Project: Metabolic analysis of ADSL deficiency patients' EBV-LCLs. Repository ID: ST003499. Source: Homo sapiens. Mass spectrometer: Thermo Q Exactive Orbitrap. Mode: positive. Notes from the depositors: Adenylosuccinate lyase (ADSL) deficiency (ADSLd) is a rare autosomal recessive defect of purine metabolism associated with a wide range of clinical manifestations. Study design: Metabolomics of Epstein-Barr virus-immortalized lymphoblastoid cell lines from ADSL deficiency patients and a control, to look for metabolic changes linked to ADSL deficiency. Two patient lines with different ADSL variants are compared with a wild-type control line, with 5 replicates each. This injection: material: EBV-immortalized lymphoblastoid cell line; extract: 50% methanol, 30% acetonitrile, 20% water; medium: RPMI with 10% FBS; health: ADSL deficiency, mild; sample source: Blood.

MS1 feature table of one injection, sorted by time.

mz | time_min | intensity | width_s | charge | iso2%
228.059 | 6.16 | 1.3e5 | 9 | - | -
212.063 | 6.16 | 1.2e5 | 9 | - | -
115.076 | 6.16 | 9.0e4 | 16 | - | -
197.117 | 6.16 | 8.2e4 | 15 | - | -
221.138 | 6.16 | 7.7e4 | 15 | - | -
167.095 | 6.16 | 7.5e4 | 10 | - | -
126.152 | 6.19 | 2.7e5 | 9 | - | -
212.103 | 6.19 | 2.3e5 | 9 | - | -
126.146 | 6.19 | 1.8e5 | 15 | - | -
176.092 | 6.19 | 1.5e5 | 86 | - | -
191.093 | 6.19 | 1.4e5 | 18 | - | -
483.409 | 6.19 | 9.8e4 | 15 | - | -
215.023 | 6.19 | 9.2e4 | 10 | - | -
171.090 | 6.19 | 9.1e4 | 8 | - | -
262.124 | 6.19 | 8.7e4 | 9 | - | -
115.050 | 6.19 | 8.7e4 | 19 | - | -
314.160 | 6.19 | 8.2e4 | 14 | - | -
194.102 | 6.21 | 6.6e5 | 15 | - | -
167.082 | 6.21 | 2.2e5 | 34 | - | -
252.144 | 6.23 | 1.7e5 | 21 | - | -
212.128 | 6.23 | 8.9e4 | 14 | - | -
210.113 | 6.23 | 8.0e4 | 10 | - | -
520.332 | 6.23 | 7.9e4 | 8 | - | -
183.113 | 6.23 | 7.7e4 | 11 | - | -
212.085 | 6.27 | 1.9e5 | 9 | - | -
101.060 | 6.27 | 1.4e5 | 19 | - | -
332.005 | 6.27 | 1.3e5 | 13 | - | -
395.356 | 6.27 | 1.0e5 | 6 | - | -
150.091 | 6.27 | 8.6e4 | 11 | - | -
162.112 | 6.27 | 8.3e4 | 8 | - | -
294.032 | 6.27 | 8.0e4 | 18 | - | -
199.180 | 6.27 | 7.9e4 | 10 | - | -
160.097 | 6.29 | 5.5e5 | 36 | - | -
86.096 | 6.29 | 2.5e5 | 10 | - | -
349.994 | 6.29 | 1.1e5 | 11 | - | -
130.159 | 6.31 | 8.6e5 | 19 | 1 | -
217.993 | 6.31 | 1.7e5 | 9 | - | -
185.165 | 6.33 | 1.6e5 | 23 | - | -
133.061 | 6.33 | 1.2e5 | 10 | - | -
122.071 | 6.33 | 1.1e5 | 6 | - | -
366.051 | 6.33 | 8.1e4 | 28 | - | -
98.984 | 6.35 | 2.3e5 | 15 | - | -
275.952 | 6.35 | 1.6e5 | 9 | - | -
481.114 | 6.35 | 1.2e5 | 16 | - | -
446.065 | 6.37 | 1.8e5 | 13 | - | -
192.074 | 6.42 | 4.8e5 | 15 | - | -
255.967 | 6.42 | 1.5e5 | 20 | - | -
109.076 | 6.42 | 1.5e5 | 14 | - | -
355.206 | 6.46 | 1.9e5 | 15 | - | -
445.164 | 6.48 | 3.2e5 | 11 | - | -
344.228 | 6.48 | 3.0e5 | 7 | - | -
115.767 | 6.48 | 2.3e5 | 11 | - | -
232.137 | 6.48 | 2.0e5 | 14 | - | -
91.980 | 6.48 | 1.0e5 | 16 | - | -
297.079 | 6.48 | 9.3e4 | 26 | - | -
562.410 | 6.50 | 1.0e5 | 10 | - | -
253.116 | 6.52 | 6.6e5 | 12 | - | -
498.280 | 6.52 | 3.9e5 | 7 | - | -
80.948 | 6.52 | 3.7e5 | 45 | - | -
428.239 | 6.52 | 8.0e4 | 9 | - | -
444.069 | 6.54 | 7.0e5 | 26 | 1 | -
442.072 | 6.54 | 6.4e5 | 30 | - | -
311.074 | 6.54 | 2.3e5 | 9 | - | -
354.202 | 6.56 | 8.1e5 | 31 | - | -
116.050 | 6.56 | 4.4e5 | 21 | - | -
116.097 | 6.56 | 2.7e5 | 16 | - | -
116.094 | 6.58 | 4.1e5 | 26 | - | -
116.045 | 6.58 | 3.9e5 | 14 | - | -
116.173 | 6.58 | 2.9e5 | 17 | - | -
98.060 | 6.58 | 2.0e5 | 12 | - | -
275.097 | 6.58 | 1.8e5 | 11 | - | -
119.078 | 6.60 | 2.0e5 | 22 | - | -
71.073 | 6.60 | 8.2e4 | 18 | - | -
407.098 | 6.60 | 7.9e4 | 13 | - | -
117.077 | 6.62 | 6.1e5 | 10 | - | -
117.077 | 6.62 | 5.9e5 | 25 | - | -
213.094 | 6.62 | 2.1e5 | 18 | - | -
198.089 | 6.62 | 2.1e5 | 19 | - | -
217.993 | 6.62 | 2.0e5 | 13 | - | -
139.018 | 6.62 | 1.6e5 | 15 | - | -
335.053 | 6.62 | 9.2e4 | 18 | - | -
333.056 | 6.64 | 3.5e5 | 20 | - | -
203.139 | 6.64 | 2.1e5 | 29 | - | -
196.080 | 6.64 | 2.1e5 | 26 | - | -
355.206 | 6.64 | 1.7e5 | 6 | - | -
171.117 | 6.64 | 9.4e4 | 10 | - | -
309.148 | 6.66 | 8.1e5 | 24 | - | -
71.069 | 6.66 | 3.6e5 | 26 | - | -
204.123 | 6.66 | 2.8e5 | 10 | - | -
214.099 | 6.69 | 3.0e5 | 31 | - | -
212.084 | 6.69 | 2.3e5 | 9 | - | -
292.036 | 6.69 | 2.3e5 | 54 | - | -
253.970 | 6.69 | 2.0e5 | 23 | - | -
336.311 | 6.69 | 1.4e5 | 9 | - | -
719.057 | 6.71 | 3.2e5 | 13 | - | -
98.984 | 6.71 | 3.0e5 | 16 | - | -
212.127 | 6.71 | 1.6e5 | 24 | - | -
277.949 | 6.71 | 1.5e5 | 6 | - | -
275.952 | 6.73 | 1.9e5 | 11 | - | -
448.050 | 6.73 | 1.8e5 | 5 | - | -
